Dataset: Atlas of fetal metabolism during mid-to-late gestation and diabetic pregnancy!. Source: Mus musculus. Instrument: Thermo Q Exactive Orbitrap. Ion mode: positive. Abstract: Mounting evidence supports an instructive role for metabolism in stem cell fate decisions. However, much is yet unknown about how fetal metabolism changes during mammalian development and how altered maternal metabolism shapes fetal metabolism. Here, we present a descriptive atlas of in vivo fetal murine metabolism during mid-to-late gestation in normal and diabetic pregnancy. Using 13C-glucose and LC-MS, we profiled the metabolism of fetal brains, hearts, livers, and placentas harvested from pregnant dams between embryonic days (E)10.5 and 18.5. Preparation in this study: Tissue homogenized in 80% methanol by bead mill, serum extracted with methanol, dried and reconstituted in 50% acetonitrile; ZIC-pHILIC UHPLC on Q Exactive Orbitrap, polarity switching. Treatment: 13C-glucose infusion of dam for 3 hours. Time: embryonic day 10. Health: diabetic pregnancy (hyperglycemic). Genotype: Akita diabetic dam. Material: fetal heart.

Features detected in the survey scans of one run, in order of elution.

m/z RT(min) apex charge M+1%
280.9358 12.59 1.3e4 - -
213.0754 12.59 1.3e4 - -
201.1164 12.59 1.1e4 - -
128.1075 12.59 7.8e3 - -
245.0252 12.59 7.2e3 - -
200.1651 12.59 6.9e3 - -
180.1024 12.59 6.7e3 - -
206.1031 12.59 6.0e3 - -
271.2273 12.59 5.9e3 - -
402.8767 12.59 5.9e3 - -
187.1083 12.59 5.8e3 - -
362.9289 12.59 5.5e3 - -
137.0254 12.59 5.5e3 - -
80.0503 12.59 5.5e3 - -
179.1071 12.59 5.4e3 - -
221.0747 12.59 5.3e3 - -
371.3164 12.59 5.0e3 - -
434.0395 12.59 5.0e3 - -
205.1190 12.59 4.7e3 - -
216.1239 12.59 4.6e3 - -
298.2747 12.59 4.4e3 - -
79.0407 12.59 4.4e3 - -
161.0966 12.59 4.2e3 - -
536.1662 12.59 4.1e3 - -
242.1758 12.59 3.7e3 - -
175.0591 12.64 9.4e4 - -
97.9921 12.64 4.4e4 - -
175.1042 12.64 2.2e4 - -
104.0826 12.64 2.2e4 - -
220.1828 12.64 9.4e3 - -
257.1693 12.64 8.1e3 - -
79.0035 12.64 6.5e3 - -
179.0110 12.64 6.0e3 - -
177.9579 12.64 5.8e3 - -
321.9140 12.64 5.7e3 - -
118.0513 12.64 5.1e3 - -
174.1495 12.64 5.1e3 - -
213.1240 12.64 5.1e3 - -
238.0924 12.64 4.9e3 - -
243.9369 12.64 4.8e3 - -
